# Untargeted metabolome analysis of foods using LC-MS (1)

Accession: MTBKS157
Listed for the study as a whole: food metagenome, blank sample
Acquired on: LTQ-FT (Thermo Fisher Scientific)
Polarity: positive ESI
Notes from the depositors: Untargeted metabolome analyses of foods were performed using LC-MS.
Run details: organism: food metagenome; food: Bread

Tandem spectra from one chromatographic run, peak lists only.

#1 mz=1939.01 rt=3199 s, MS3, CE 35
Large, above 15% of base peak: [1849.2344 1912.4280 1927.4448 1937.0569]
Small, below 15%: [1697.3882 1794.7302 1858.6375 1863.0149 1865.6494 1871.4231 1873.5261 1877.3794 1880.1121 1885.6240 1900.7634 1903.9314 1922.8623 1929.7959 1932.2488 1933.3606 1939.0032]

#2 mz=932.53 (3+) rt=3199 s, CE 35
Large, above 15% of base peak: [850.8392 893.2703 898.6636 1027.1458 1177.5320 1282.8413 1891.4073 1948.6378 1953.8698 1959.3710 1969.3427 1977.3693 1990.4215 1998.5907]
Small, below 15%: [742.4594 822.3795 855.4996 899.6254 914.3597 1010.1393 1055.7987 1094.9417 1923.7072 1925.4313 1933.1813 1965.1256 1987.8136 1991.3983]

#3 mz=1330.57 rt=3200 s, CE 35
Large, above 15% of base peak: [407.3739 1069.7837 1249.8700 1288.5022 1289.3882 1295.2651 1311.9711 1312.6145]
Small, below 15%: [613.6274 798.8129 1042.3982]

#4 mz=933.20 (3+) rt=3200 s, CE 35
Large, above 15% of base peak: [893.5648 1178.1979 1886.8907 1919.9037 1922.9309 1945.5204 1967.6970 1969.5090 1974.2312 1978.1769 1993.5319]
Small, below 15%: [742.4607 822.7201 855.9764 884.0547 1027.4148 1028.1005 1179.0801 1283.1007 1335.6886 1865.6937 1888.7784 1932.1227 1953.9818 1968.6613 1983.2115 1987.5033 1992.4109]

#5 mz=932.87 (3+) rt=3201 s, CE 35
Large, above 15% of base peak: [850.9335 893.2787 898.6242 1027.2966 1094.7321 1151.7118 1177.8127 1282.9670 1909.1000 1971.8538 1980.2538 1981.1902 1989.9249]
Small, below 15%: [547.9474 730.8355 742.3499 766.0749 822.2725 855.6645 894.2033 949.0800 1334.6115 1947.4347 1951.4562 1955.1433 1958.9988 1968.6107 1982.5414]

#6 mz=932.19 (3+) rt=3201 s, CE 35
Large, above 15% of base peak: [1920.6677 1935.3850 1936.7860 1950.4969 1963.1166 1970.9099 1972.4384 1988.6849 1990.6625]
Small, below 15%: [905.1590 916.0933 922.8117 946.2715 1789.0490 1868.8688 1885.7155 1909.2039 1912.3583 1915.8035 1918.9275 1945.8434 1947.7791 1956.1398 1984.9978 1992.2391 1995.5394 1997.7825 1999.3665]

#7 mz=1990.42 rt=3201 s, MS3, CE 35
Large, above 15% of base peak: [1872.3450 1945.7297 1960.8372 1980.0896 1980.9072 1985.2043]
Small, below 15%: [1702.6123 1840.2986 1867.1492 1886.1738 1907.5022 1927.7139 1934.2625 1939.3059 1961.8813 1963.3904 1967.2334 1968.1580 1973.0706 1983.6204 1986.6917 1987.3508]

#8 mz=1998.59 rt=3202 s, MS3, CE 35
Large, above 15% of base peak: [1849.6392 1859.0906 1864.0232 1920.0894 1936.6807 1961.2278 1968.1802 1970.3931 1978.5798 1980.6479 1992.2532 1993.4805]
Small, below 15%: [1802.0234 1822.9075 1844.8606 1855.9741 1918.3225 1922.8977 1930.7830 1941.7056 1944.5115 1950.4717 1962.9199 1966.8547 1974.0247 1975.5493 1985.1909 1986.9736]

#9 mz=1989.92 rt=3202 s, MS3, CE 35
Large, above 15% of base peak: [1783.9536 1906.7957 1912.5979 1936.1206 1944.1829 1947.9150 1950.7390 1954.0127 1959.8254 1964.6770 1967.6765 1973.0720 1976.9004 1984.1499 1987.0515]
Small, below 15%: [1745.8376 1876.3516 1890.1130 1898.7686 1918.0369 1922.1411 1930.2908 1932.1750 1935.2947 1946.3738 1948.9900 1972.4685 1987.9714]

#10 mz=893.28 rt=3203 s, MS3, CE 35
Large, above 15% of base peak: [625.9974 737.0891 781.2608 849.8122 850.9943]

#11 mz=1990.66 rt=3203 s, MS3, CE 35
Large, above 15% of base peak: [1918.9924 1948.8228 1955.0198 1962.4763 1977.6145 1979.4387]
Small, below 15%: [1739.0769 1787.7178 1838.4482 1856.1182 1888.0398 1908.8821 1909.5437 1911.5063 1923.4199 1928.5422 1941.4980 1942.2107 1944.7737 1945.4207 1947.9495 1951.8042 1954.3765 1963.2061 1973.8162 1980.8435 1982.4543 1985.2676]

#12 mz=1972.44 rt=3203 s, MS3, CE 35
Large, above 15% of base peak: [1900.5027 1918.3098 1940.9773 1957.1511 1960.0583 1965.3376]
Small, below 15%: [1816.3953 1867.2332 1874.1479 1874.9175 1886.2190 1888.4902 1891.2236 1892.4702 1896.6306 1914.1008 1916.7100 1930.3928 1938.6631 1956.0046 1958.4709 1967.8044 1970.5549]

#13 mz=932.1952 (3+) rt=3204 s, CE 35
Large, above 15% of base peak: [822.5040 893.1301 1027.0243 1151.5758 1177.5488 1282.5687 1930.6154 1935.0955 1979.0862 1997.8409]
Small, below 15%: [547.9494 625.4822 742.4106 850.9229 855.4759 864.6204 898.6851 949.0554 1077.5728 1094.6859 1283.2860 1334.3939 1819.9904 1879.4124 1889.8563 1898.6884 1973.4205 1987.1119]

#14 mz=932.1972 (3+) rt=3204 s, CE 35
Large, above 15% of base peak: [893.2689 1027.3058 1177.6010 1282.9059 1901.9343 1983.6252 1992.6779 1997.5887]
Small, below 15%: [742.4783 766.0219 822.4013 851.1158 855.4858 894.1859 898.6187 914.1148 949.1353 1094.7402 1151.7195 1178.2107 1334.4802 1643.6155 1863.1417 1927.8611 1946.4290 1965.9236 1984.8484 1993.3036]

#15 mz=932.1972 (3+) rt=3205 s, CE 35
Large, above 15% of base peak: [893.0932 1177.7642 1854.9183 1873.3251 1890.9193 1900.9130 1906.7449 1923.2595 1924.2638 1933.9198 1937.7244 1952.2655 1960.6034 1962.9597 1968.6093 1969.4818 1976.9012 1993.2152 1998.4060]
Small, below 15%: [919.4876 1175.7836 1282.5815 1898.6097 1905.7268 1931.1937 1982.8167 1985.2994 1999.3082]

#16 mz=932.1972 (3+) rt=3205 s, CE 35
Large, above 15% of base peak: [822.5803 855.8964 893.4844 1027.4304 1151.7612 1178.0593 1178.7533 1283.3053 1956.5094 1978.9934 1981.8141 1991.2424]
Small, below 15%: [576.6355 731.4551 742.4650 766.2881 823.3468 850.8495 894.4740 898.6269 899.6520 949.2619 1152.7799 1334.5247 1941.4960 1947.0004 1974.1545 1999.4065]

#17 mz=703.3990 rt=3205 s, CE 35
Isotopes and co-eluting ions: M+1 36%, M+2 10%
Large, above 15% of base peak: [457.3655 487.3538 523.4131 667.3360 685.3630]
Small, below 15%: [505.4894 541.4384 649.3393 657.8943 664.1038 686.0440]

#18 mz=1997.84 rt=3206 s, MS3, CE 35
Large, above 15% of base peak: [1803.6313 1858.4021 1932.2712 1940.4924 1959.6067 1975.3855 1978.2556 1983.9871 1984.6658 1993.1946]
Small, below 15%: [1678.9543 1831.5701 1835.2275 1873.0366 1878.0911 1891.7930 1916.6130 1935.6379 1947.0388 1951.5083 1954.9595 1962.5479 1964.6895 1968.4644 1974.1375 1986.1106 1990.4148 1991.4563]

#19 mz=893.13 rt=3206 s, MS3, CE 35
Large, above 15% of base peak: [367.4647 575.3752 625.6463 667.8146 672.6091 765.9681 822.3544 850.9570 855.4922]
Small, below 15%: [818.2505 864.7489]

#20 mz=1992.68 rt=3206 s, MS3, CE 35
Large, above 15% of base peak: [1872.9819 1893.7278 1894.7253 1899.8967 1913.5032 1965.0984 1982.8655]
Small, below 15%: [1794.6509 1807.4006 1862.7722 1874.0732 1880.5056 1885.6294 1930.8645 1931.8862 1933.9338 1944.5425 1946.2991 1947.7256 1952.5891 1953.7683 1959.6150 1960.3984 1971.5798 1980.3726 1981.0989 1985.1641 1989.6213]

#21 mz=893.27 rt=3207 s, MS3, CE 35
Large, above 15% of base peak: [512.3804 518.3013 630.6335 672.3719 737.0649 781.5281 782.4896 801.4993 808.5815 811.6788 822.2905 823.1270 824.8837 846.1577 849.3016 850.0710 851.0670 855.4302 864.3693 876.8569]
Small, below 15%: [453.7340 461.1829 484.2273 517.5367 676.2128 692.2956 865.0803 865.7392]

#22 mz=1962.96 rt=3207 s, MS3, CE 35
Large, above 15% of base peak: [1955.0320]
Small, below 15%: [1883.5198 1895.6050 1908.9360 1910.1965 1921.9866 1924.2170 1929.8757 1942.1982 1946.8704 1947.9119]

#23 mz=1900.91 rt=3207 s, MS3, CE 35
Large, above 15% of base peak: [1802.6136 1821.6597 1843.5496 1867.4553 1892.6029]
Small, below 15%: [1647.1471 1661.6747 1681.6279 1729.1661 1777.0509 1778.2219 1782.7023 1844.2255 1847.7428 1866.6490 1874.4205 1878.7921 1884.4724 1885.7703 1887.2039 1896.2916 1897.9594 1899.0725]

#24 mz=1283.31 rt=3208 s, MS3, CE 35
Large, above 15% of base peak: [684.4542 799.6339 900.5696 914.7562 946.5687 972.9130 975.1993 1040.5854 1046.1283 1048.2781 1072.5468 1078.0553 1088.0339 1095.9009 1154.8953 1156.0576 1162.5863 1185.1117 1202.1675 1203.5938 1204.5377 1208.8596 1218.4998 1226.3140 1230.8835 1231.7878 1244.5413 1266.2159]

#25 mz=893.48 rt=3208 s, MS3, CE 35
Large, above 15% of base peak: [616.0335 668.1996 766.0137 785.4775 801.1531 803.1911 818.0421 822.5792 846.2263 850.6524 855.7982]
Small, below 15%: [376.3560 457.7805 461.9252 468.5332 494.3625 512.2179 520.1338 560.4266 561.3880 574.5436 624.5025 625.5045 669.1291 818.9095 848.1662 865.9315 876.3120]

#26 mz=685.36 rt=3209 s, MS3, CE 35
Large, above 15% of base peak: [457.4090 487.3615 667.4307]
Small, below 15%: [439.4993 451.4792 469.4531 505.3432 523.4459 631.5690 649.2954]

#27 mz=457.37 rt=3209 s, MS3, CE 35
Large, above 15% of base peak: [439.3297]
Small, below 15%: [150.0421 249.2118 344.3571 362.3816]

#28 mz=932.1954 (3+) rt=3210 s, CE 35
Large, above 15% of base peak: [1988.2660 1991.7634]
Small, below 15%: [893.0980 1026.9749 1177.5853 1747.7372 1844.3689 1869.8531 1881.8109 1907.5790 1925.4916 1954.8883 1963.8951 1970.1814 1980.0648 1984.4252 1990.1219 1997.3260]

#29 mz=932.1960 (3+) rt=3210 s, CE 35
Large, above 15% of base peak: [822.4567 851.0511 893.2938 1027.0913 1027.6953 1151.8250 1177.8236 1282.9694 1998.9432 1999.7635]
Small, below 15%: [731.0720 742.3156 765.8907 855.3804 898.6901 914.5844 948.9794 1055.8210 1094.7671 1334.6227 1530.7540 1643.5540 1820.3553 1944.1785 1967.4523 1969.3761 1978.6732 1981.3463]

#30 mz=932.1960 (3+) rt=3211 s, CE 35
Large, above 15% of base peak: [1885.5206 1944.9724 1962.4949 1977.1190 1982.5051 1987.6036 1996.2527 1997.8336]
Small, below 15%: [746.3343 836.6922 896.6746 1175.6403 1177.5266 1207.8109 1826.3322 1887.6232 1889.8225 1918.9408 1933.5759 1936.0409 1949.3167 1970.1244 1971.8492 1975.6022 1978.0535 1979.4711 1993.1244 1999.7855]
